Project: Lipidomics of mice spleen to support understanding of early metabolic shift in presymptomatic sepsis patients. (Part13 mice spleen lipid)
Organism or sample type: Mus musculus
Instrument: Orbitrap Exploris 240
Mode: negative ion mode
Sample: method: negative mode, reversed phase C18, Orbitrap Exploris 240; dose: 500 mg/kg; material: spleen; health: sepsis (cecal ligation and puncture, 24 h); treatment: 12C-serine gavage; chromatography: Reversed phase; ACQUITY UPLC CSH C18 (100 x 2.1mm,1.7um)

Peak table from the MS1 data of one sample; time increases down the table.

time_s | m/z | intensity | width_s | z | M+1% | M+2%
853 | 1348.324 | 9.2e5 | 4 | 1 | 99 | 81
853 | 203.087 | 8.0e5 | 4 | - | - | -
853 | 1354.192 | 7.6e5 | 14 | 1 | 102 | 95
853 | 1025.249 | 7.4e5 | 3 | 1 | 101 | 83
853 | 1347.326 | 6.6e5 | 4 | - | - | -
853 | 298.047 | 5.3e5 | 3 | - | - | -
853 | 461.116 | 5.2e5 | 5 | 1 | 30 | -
853 | 1099.273 | 4.7e5 | 3 | 1 | 92 | 95
853 | 1322.536 | 4.3e5 | 3 | 1 | 106 | -
853 | 1425.182 | 3.2e5 | 4 | 1 | 62 | -
853 | 678.604 | 2.9e5 | 5 | - | - | -
853 | 1462.199 | 2.9e5 | 9 | 1 | 97 | 46
853 | 1435.313 | 2.8e5 | 5 | 1 | 69 | 59
853 | 1440.174 | 2.4e5 | 6 | 1 | 109 | 62
853 | 1298.221 | 2.4e5 | 7 | - | - | -
853 | 953.231 | 2.2e5 | 4 | - | - | -
853 | 421.226 | 2.1e5 | 6 | - | - | -
853 | 729.177 | 2.1e5 | 3 | - | - | -
853 | 1433.321 | 1.8e5 | 3 | 1 | 81 | -
853 | 330.588 | 1.7e5 | 3 | - | - | -
853 | 300.902 | 1.6e5 | 19 | - | - | -
853 | 989.648 | 1.5e5 | 5 | - | - | -
853 | 1041.218 | 1.4e5 | 6 | - | - | -
853 | 389.077 | 1.4e5 | 7 | - | - | -
854 | 927.678 | 9.1e5 | 5 | 1 | 46 | 17
854 | 1420.246 | 5.7e5 | 5 | 1 | 111 | 108
854 | 445.084 | 4.1e5 | 4 | - | - | -
854 | 995.665 | 4.0e5 | 5 | 1 | 43 | -
854 | 1130.264 | 3.8e5 | 5 | 1 | 89 | 72
854 | 1415.150 | 3.0e5 | 10 | 1 | 87 | -
854 | 1129.263 | 2.5e5 | 6 | - | - | -
854 | 849.662 | 2.5e5 | 5 | 1 | 71 | -
854 | 1270.230 | 2.2e5 | 9 | - | - | -
854 | 1063.653 | 1.8e5 | 5 | - | - | -
854 | 1325.110 | 1.8e5 | 5 | - | - | -
854 | 917.650 | 1.5e5 | 4 | 1 | 65 | -
854 | 1476.121 | 1.3e5 | 8 | - | - | -
854 | 1057.637 | 1.3e5 | 3 | - | - | -
854 | 1410.216 | 8.7e5 | 7 | 1 | 136 | -
854 | 1245.245 | 1.7e5 | 3 | - | - | -
854 | 593.122 | 1.6e5 | 13 | - | - | -
854 | 727.107 | 1.2e5 | 3 | - | - | -
855 | 1461.199 | 3.5e5 | 9 | - | - | -
855 | 1353.313 | 1.5e5 | 7 | 1 | 94 | -
855 | 1040.215 | 1.5e5 | 3 | - | - | -
855 | 685.543 | 5.3e5 | 3 | 1 | 52 | -
855 | 1429.114 | 2.8e5 | 5 | 1 | 79 | 77
855 | 440.889 | 2.1e5 | 48 | - | - | -
855 | 1325.205 | 1.4e5 | 5 | - | - | -
856 | 206.973 | 1.0e6 | 14 | - | - | -
856 | 1161.165 | 6.3e5 | 5 | 1 | 51 | 24
856 | 1252.214 | 6.0e5 | 7 | - | - | -
856 | 893.155 | 4.4e5 | 8 | 1 | 89 | 66
856 | 1312.192 | 3.7e5 | 23 | 1 | 68 | 37
856 | 766.400 | 3.4e5 | 3 | - | - | -
856 | 221.025 | 2.7e5 | 14 | - | - | -
856 | 757.505 | 2.5e5 | 3 | - | - | -
856 | 756.372 | 2.5e5 | 3 | - | - | -
856 | 758.370 | 2.3e5 | 3 | 1 | 44 | 41
856 | 1428.116 | 2.0e5 | 19 | - | - | -
856 | 1444.249 | 1.9e5 | 3 | 1 | 104 | -
856 | 768.398 | 1.9e5 | 3 | - | - | -
856 | 803.105 | 1.8e5 | 9 | 1 | 69 | 69
856 | 491.359 | 1.5e5 | 16 | - | - | -
856 | 210.950 | 1.5e5 | 11 | - | - | -
856 | 684.546 | 1.5e5 | 3 | - | - | -
856 | 1288.185 | 1.4e5 | 3 | - | - | -
857 | 1286.188 | 2.4e5 | 6 | - | - | -
857 | 1417.149 | 2.1e5 | 5 | - | - | -
857 | 938.685 | 1.4e5 | 4 | 1 | 57 | -
857 | 1146.204 | 1.2e5 | 3 | 1 | 86 | -
857 | 225.897 | 1.2e5 | 12 | - | - | -
857 | 1144.206 | 2.1e5 | 5 | - | - | -
857 | 1326.202 | 1.8e5 | 10 | - | - | -
857 | 1328.193 | 1.8e5 | 8 | 1 | 75 | 48
857 | 256.955 | 1.4e5 | 11 | - | - | -
857 | 1481.144 | 1.3e5 | 9 | 1 | 113 | 105
858 | 1257.287 | 9.7e5 | 4 | 1 | 107 | 104
858 | 1278.209 | 6.3e5 | 5 | 1 | 77 | 54
858 | 1276.213 | 4.8e5 | 4 | 1 | 100 | -
859 | 1268.176 | 1.0e6 | 4 | 1 | 84 | 74
859 | 1266.172 | 6.4e5 | 3 | 1 | 107 | -
859 | 1258.151 | 3.6e5 | 4 | 1 | 84 | 81
859 | 1256.149 | 1.8e5 | 4 | 1 | 123 | -
859 | 1185.326 | 1.6e5 | 3 | 1 | 78 | 73
859 | 743.604 | 1.2e5 | 4 | - | - | -
861 | 1308.275 | 1.5e5 | 6 | 1 | 112 | 65
861 | 1374.169 | 1.2e5 | 11 | 1 | 71 | -
862 | 1424.177 | 5.3e5 | 8 | - | - | -
862 | 791.536 | 3.5e5 | 4 | 1 | 64 | -
862 | 1346.161 | 3.1e5 | 8 | - | - | -
862 | 1426.171 | 2.6e5 | 6 | - | - | -
862 | 219.845 | 1.9e5 | 10 | - | - | -
862 | 762.580 | 1.7e5 | 4 | 1 | 72 | -
862 | 207.837 | 1.2e5 | 7 | - | - | -
863 | 705.597 | 9.8e5 | 4 | 1 | 45 | 17
863 | 781.507 | 6.0e5 | 4 | 1 | 51 | 45
863 | 771.479 | 5.8e5 | 4 | 1 | 58 | 76
863 | 806.595 | 3.3e5 | 5 | 1 | 74 | -
863 | 1414.151 | 2.3e5 | 5 | - | - | -
863 | 1343.162 | 2.2e5 | 10 | 1 | 110 | -
863 | 1330.211 | 2.1e5 | 3 | 1 | 96 | 91
863 | 646.614 | 1.5e5 | 3 | - | - | -
863 | 718.616 | 1.4e5 | 4 | 1 | 39 | -
863 | 859.525 | 1.4e5 | 3 | 1 | 40 | -
863 | 493.242 | 1.4e5 | 10 | - | - | -
863 | 1397.233 | 3.2e5 | 10 | 1 | 135 | -
863 | 800.617 | 1.2e5 | 4 | - | - | -
864 | 924.675 | 8.6e5 | 4 | 1 | 58 | 17
864 | 656.575 | 7.6e5 | 4 | 1 | 48 | 34
864 | 1421.176 | 4.6e5 | 7 | 1 | 124 | -
864 | 1425.173 | 3.7e5 | 7 | - | - | -
864 | 734.591 | 3.5e5 | 3 | 1 | 44 | -
864 | 1345.161 | 3.5e5 | 11 | - | - | -
864 | 992.662 | 3.0e5 | 3 | 1 | 47 | -
864 | 1347.158 | 2.6e5 | 10 | 1 | 66 | 34
864 | 1373.170 | 1.9e5 | 8 | - | - | -
864 | 679.582 | 1.5e5 | 3 | - | - | -
864 | 221.842 | 1.4e5 | 10 | - | - | -
864 | 1314.201 | 1.4e5 | 7 | - | - | -
864 | 261.892 | 1.4e5 | 7 | - | - | -
865 | 846.659 | 1.0e6 | 4 | 1 | 55 | 41
865 | 1307.185 | 8.2e5 | 17 | - | - | -
865 | 873.676 | 4.2e5 | 4 | 1 | 48 | 15
865 | 299.002 | 1.4e5 | 12 | - | - | -
865 | 1306.217 | 1.2e5 | 11 | - | - | -
865 | 1301.245 | 3.0e5 | 6 | 1 | 101 | -
865 | 1225.227 | 2.5e5 | 5 | 1 | 89 | 63
866 | 1487.233 | 8.4e5 | 6 | 1 | 75 | -
866 | 1088.129 | 2.1e5 | 6 | - | - | -
866 | 1223.227 | 1.9e5 | 5 | 1 | 98 | -
867 | 1187.252 | 8.7e5 | 5 | 1 | 113 | 104
867 | 1098.202 | 8.2e5 | 4 | 1 | 97 | 71
867 | 1097.201 | 7.2e5 | 4 | - | - | -
867 | 1474.207 | 5.8e5 | 7 | - | - | -
867 | 1484.235 | 5.0e5 | 6 | 1 | 128 | -
867 | 1340.265 | 4.5e5 | 6 | 1 | 62 | 40
867 | 1457.204 | 3.2e5 | 10 | - | - | -
867 | 1494.264 | 3.1e5 | 5 | - | - | -
867 | 1253.216 | 2.9e5 | 28 | 1 | 49 | 33
867 | 877.143 | 2.0e5 | 3 | - | - | -
867 | 1491.232 | 1.5e5 | 5 | 1 | 89 | -
867 | 240.059 | 8.8e5 | 4 | 1 | 11 | -
867 | 387.097 | 7.9e5 | 3 | 1 | 42 | 24
867 | 1311.185 | 7.6e5 | 11 | - | - | -
867 | 241.057 | 7.0e5 | 3 | - | - | -
867 | 1100.273 | 6.7e5 | 3 | 1 | 88 | 58
867 | 966.196 | 5.2e5 | 4 | - | - | -
867 | 967.195 | 5.2e5 | 5 | 1 | 51 | 30
867 | 1353.194 | 5.2e5 | 4 | - | - | -
867 | 1421.346 | 4.9e5 | 4 | 1 | 138 | -
867 | 1099.273 | 4.9e5 | 3 | - | - | -
867 | 1459.202 | 4.8e5 | 20 | 1 | 91 | -
867 | 965.194 | 4.6e5 | 5 | - | - | -
867 | 298.047 | 3.3e5 | 3 | - | - | -
867 | 1175.283 | 3.3e5 | 3 | 1 | 73 | -
867 | 1396.573 | 3.2e5 | 3 | 1 | 109 | -
867 | 514.893 | 3.0e5 | 5 | - | - | -
867 | 446.906 | 2.8e5 | 53 | - | - | -
867 | 299.044 | 2.7e5 | 3 | - | - | -
867 | 1173.287 | 2.7e5 | 3 | 1 | 75 | -
867 | 203.074 | 2.6e5 | 4 | - | - | -
867 | 1358.185 | 2.3e5 | 4 | 1 | 53 | -
867 | 1266.231 | 2.1e5 | 8 | 1 | 108 | 67
867 | 576.864 | 2.0e5 | 5 | - | - | -
867 | 877.215 | 1.9e5 | 5 | 1 | 74 | 71
867 | 1025.253 | 1.7e5 | 3 | 1 | 94 | 66
867 | 1403.234 | 1.6e5 | 6 | - | - | -
867 | 875.145 | 1.6e5 | 5 | - | - | -
867 | 368.889 | 1.5e5 | 75 | - | - | -
867 | 1264.141 | 1.4e5 | 7 | 1 | 95 | 86
867 | 1444.234 | 1.4e5 | 5 | - | - | -
867 | 953.232 | 1.3e5 | 4 | - | - | -
867 | 803.197 | 1.2e5 | 3 | - | - | -
868 | 1293.225 | 8.4e5 | 9 | - | - | -
868 | 1233.257 | 5.8e5 | 5 | 1 | 117 | -
868 | 203.087 | 5.5e5 | 5 | - | - | -
868 | 1368.151 | 3.9e5 | 27 | 1 | 123 | -
868 | 1408.323 | 3.0e5 | 4 | 1 | 124 | -
868 | 1298.221 | 2.4e5 | 11 | - | - | -
868 | 1397.524 | 1.9e5 | 3 | - | - | -
868 | 508.876 | 1.8e5 | 26 | - | - | -
868 | 951.232 | 1.4e5 | 3 | - | - | -
868 | 424.911 | 1.3e5 | 5 | - | - | -
869 | 1486.233 | 9.7e5 | 6 | - | - | -
869 | 1475.210 | 7.7e5 | 7 | 1 | 144 | -
869 | 1371.162 | 2.7e5 | 11 | - | - | -
869 | 1495.270 | 2.5e5 | 5 | 1 | 104 | 73
869 | 1489.230 | 4.5e5 | 6 | 1 | 53 | -
869 | 1482.201 | 1.2e5 | 6 | - | - | -
871 | 205.840 | 1.2e5 | 10 | - | - | -
873 | 1361.208 | 5.4e5 | 8 | 1 | 109 | -
873 | 1384.108 | 2.1e5 | 5 | 1 | 85 | 63
873 | 219.845 | 1.8e5 | 10 | - | - | -
873 | 1382.110 | 1.3e5 | 5 | 1 | 109 | -
873 | 1283.194 | 3.4e5 | 11 | 1 | 123 | -
873 | 711.625 | 2.0e5 | 4 | 1 | 48 | -
873 | 1306.206 | 1.4e5 | 8 | - | - | -
874 | 694.635 | 6.9e5 | 4 | 1 | 45 | 10
874 | 1311.202 | 5.0e5 | 7 | 1 | 81 | 56
